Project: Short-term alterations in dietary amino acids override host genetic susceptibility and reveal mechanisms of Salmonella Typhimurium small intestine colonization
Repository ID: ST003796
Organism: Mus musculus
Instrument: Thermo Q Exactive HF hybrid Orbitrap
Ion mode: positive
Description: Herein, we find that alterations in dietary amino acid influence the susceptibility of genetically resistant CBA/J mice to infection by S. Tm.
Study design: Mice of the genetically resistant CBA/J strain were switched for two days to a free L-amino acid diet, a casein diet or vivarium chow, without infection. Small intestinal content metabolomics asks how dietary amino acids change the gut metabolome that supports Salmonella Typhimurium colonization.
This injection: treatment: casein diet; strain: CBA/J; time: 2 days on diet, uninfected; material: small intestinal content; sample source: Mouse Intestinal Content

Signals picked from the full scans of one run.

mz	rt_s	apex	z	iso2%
459.2924	559	6.0e5	-	-
315.2026	559	8.2e5	-	-
461.2717	559	6.1e5	1	-
262.1034	560	6.3e5	1	-
405.1615	560	4.7e5	1	-
247.1037	560	1.2e6	1	-
373.2194	560	8.3e5	1	-
528.7878	560	6.9e5	2	-
322.1244	560	4.3e5	-	-
663.8539	561	6.0e5	2	-
329.1931	561	2.1e6	-	-
388.2301	561	6.3e5	1	-
471.2925	561	1.4e6	-	-
418.2658	561	6.8e5	1	-
435.2397	562	1.7e6	2	-
148.1098	562	1.0e6	-	-
651.2816	563	6.4e5	-	-
464.2461	563	4.8e5	-	-
869.4710	563	4.3e5	1	-
501.3030	564	2.5e6	1	-
184.0734	564	1.9e6	-	-
148.1098	564	1.7e6	1	-
426.2457	564	1.0e6	-	-
112.0756	564	5.2e5	-	-
74.0964	564	3.5e6	-	-
246.1812	564	3.3e6	1	-
148.1103	564	1.5e6	-	-
169.0947	564	1.1e6	-	-
318.1406	564	4.4e5	1	-
147.5658	564	5.1e5	-	-
146.6618	564	5.0e5	-	-
244.1656	565	2.7e6	-	-
293.2181	565	1.9e6	1	-
400.7185	565	8.4e5	-	-
688.3872	565	7.3e5	1	-
430.2658	565	5.0e5	1	-
398.1781	565	1.1e6	-	-
102.0914	565	5.2e5	-	-
74.0964	566	3.4e6	-	-
464.1985	566	4.6e5	-	-
174.1350	566	1.4e6	-	-
213.0981	566	1.3e6	-	-
699.4031	566	5.6e5	1	-
356.1562	566	6.0e5	-	-
289.1869	567	6.7e5	1	-
147.1168	567	1.1e6	-	-
552.2623	567	4.2e5	-	-
515.3187	567	8.1e5	1	-
406.1567	567	6.1e5	1	-
133.0971	568	3.2e6	-	-
375.2236	568	9.0e5	1	-
386.2395	568	4.7e5	-	-
422.7570	568	7.2e5	2	-
432.2452	568	5.1e5	-	-
116.0705	568	3.4e6	-	-
489.2667	568	4.8e5	-	-
74.0964	569	3.5e6	-	-
475.7380	569	6.1e5	2	-
360.2239	569	5.3e5	1	-
285.1193	569	2.9e6	1	-
115.0865	569	8.8e5	1	-
451.1669	569	6.8e5	1	-
345.2131	570	2.5e6	1	-
461.2716	570	1.7e6	1	-
614.3041	570	6.0e5	2	-
374.2146	570	8.6e5	-	-
426.2764	570	7.8e5	2	-
521.2388	570	7.8e5	1	-
450.7427	570	5.8e5	-	-
391.1457	570	5.1e5	1	-
448.2764	570	5.1e5	1	-
299.1349	571	6.9e5	1	-
781.7849	571	7.5e5	1	-
262.1034	572	8.6e5	1	-
221.0769	572	6.8e5	1	-
298.1509	572	7.4e5	1	-
349.1353	572	4.7e5	-	-
532.3089	572	4.2e5	1	-
317.1932	573	1.2e6	1	-
782.2864	573	6.2e5	-	-
184.0734	573	7.3e5	-	-
545.3041	573	4.3e5	-	-
487.2874	574	5.1e5	-	-
406.1456	574	5.1e5	1	-
74.0964	575	3.6e6	-	-
454.2407	575	1.1e6	1	-
359.2036	575	1.1e6	1	-
376.1462	575	9.4e5	1	-
274.1396	575	6.6e5	1	-
248.0877	575	5.7e5	-	-
389.2141	575	5.7e5	-	-
260.0530	575	6.9e5	1	-
367.1724	576	8.7e5	-	-
262.1761	576	6.0e5	-	-
280.1139	576	5.1e5	1	-
476.2714	576	5.7e5	1	-
401.2142	576	5.5e5	-	-
383.2035	577	5.3e5	1	-
341.1567	577	4.2e5	1	-
416.2503	577	5.3e5	-	-
319.1975	577	4.7e5	1	-
289.1869	578	5.7e5	1	-
402.2346	578	4.1e5	1	-
385.1828	578	4.3e5	1	-
386.2145	579	1.3e6	1	-
381.1880	580	2.5e6	1	-
400.2302	580	4.3e5	-	-
462.2557	580	1.4e6	1	-
422.2495	580	6.8e5	-	-
700.3258	580	6.5e5	1	8
415.2423	580	6.4e5	2	-
431.2362	580	8.5e5	1	-
437.1336	580	5.5e5	1	-
475.2510	580	5.0e5	1	-
156.0769	580	3.5e6	-	-
527.1582	580	7.3e5	-	-
408.2341	580	6.9e5	-	-
175.1190	581	2.8e6	-	-
257.1244	581	3.5e6	1	-
522.2029	582	3.0e6	-	-
361.2079	582	5.6e5	1	-
346.2084	582	5.0e5	-	-
513.7412	582	4.2e5	2	-
347.1924	582	5.3e5	1	-
430.2408	582	5.0e5	-	-
342.1394	583	1.8e6	-	-
523.2064	583	6.1e5	1	-
118.0861	583	8.6e5	-	-
364.1211	583	4.4e5	1	-
331.1974	583	1.8e6	1	-
415.2241	584	6.9e5	2	-
328.1614	584	8.1e5	-	-
517.2729	584	4.9e5	1	-
457.2038	586	6.1e5	1	-
533.2930	586	4.5e5	1	-
429.2091	587	9.1e5	1	-
797.3845	587	5.1e5	1	-
404.2250	587	4.6e5	1	-
175.1190	587	1.6e6	-	-
257.1789	587	6.5e5	-	-
233.1437	588	1.9e6	-	-
397.2556	588	9.2e5	-	-
797.8861	588	4.2e5	1	-
74.0964	589	3.5e6	-	-
214.1016	589	6.2e5	-	-
416.2250	589	1.2e6	1	-
271.1036	589	8.3e5	1	-
684.2553	590	1.8e6	1	7
456.7426	590	1.0e6	-	-
689.2107	590	9.6e5	1	8
275.1712	590	1.4e6	1	-
399.1444	590	1.7e6	1	-
118.0861	590	8.3e5	-	-
356.1562	590	4.6e5	1	-
347.2034	590	7.1e5	-	-
710.3100	590	7.0e5	1	8
474.2669	590	5.8e5	1	-
386.2144	590	5.4e5	1	-
457.2441	590	4.4e5	2	-
285.1192	591	2.9e6	1	-
118.0861	591	8.2e5	-	-
755.3098	591	1.7e6	2	-
319.1974	591	1.2e6	1	-
156.0768	591	2.0e6	-	-
175.1190	592	1.6e6	-	-
347.1924	592	1.9e6	1	-
574.3193	592	6.3e5	1	-
284.1352	592	3.0e6	-	-
118.0861	593	8.2e5	-	-
204.1343	594	2.5e6	-	-
420.2449	594	6.6e5	1	-
388.2006	594	4.9e5	-	-
489.2667	594	4.3e5	-	-
775.3939	594	7.7e5	1	9
461.2715	594	5.3e5	1	-
175.1190	595	1.4e6	-	-
303.1774	595	1.0e6	1	9
314.1456	595	2.1e6	1	-
386.1667	595	1.3e6	-	-
118.0861	595	8.9e5	-	-
433.7400	595	6.5e5	2	-
434.2603	596	1.1e6	1	-
372.2239	596	5.2e5	-	-
388.2187	596	5.2e5	1	-
517.2746	596	1.0e6	2	-
156.0768	597	1.8e6	-	-
175.1190	597	1.3e6	-	-
332.1926	597	1.7e6	1	15
407.2610	597	5.0e5	1	-
226.1161	598	4.5e5	-	-
535.2928	598	7.2e5	1	-
84.0812	598	5.9e5	-	-
460.2399	599	8.6e5	-	-
156.0768	599	2.0e6	-	-
535.7945	599	4.3e5	1	-
205.1378	599	2.2e6	-	-
361.1827	599	1.1e6	1	-
346.2083	600	5.6e5	-	-
156.0769	600	2.0e6	-	-
265.1757	600	6.3e5	-	-
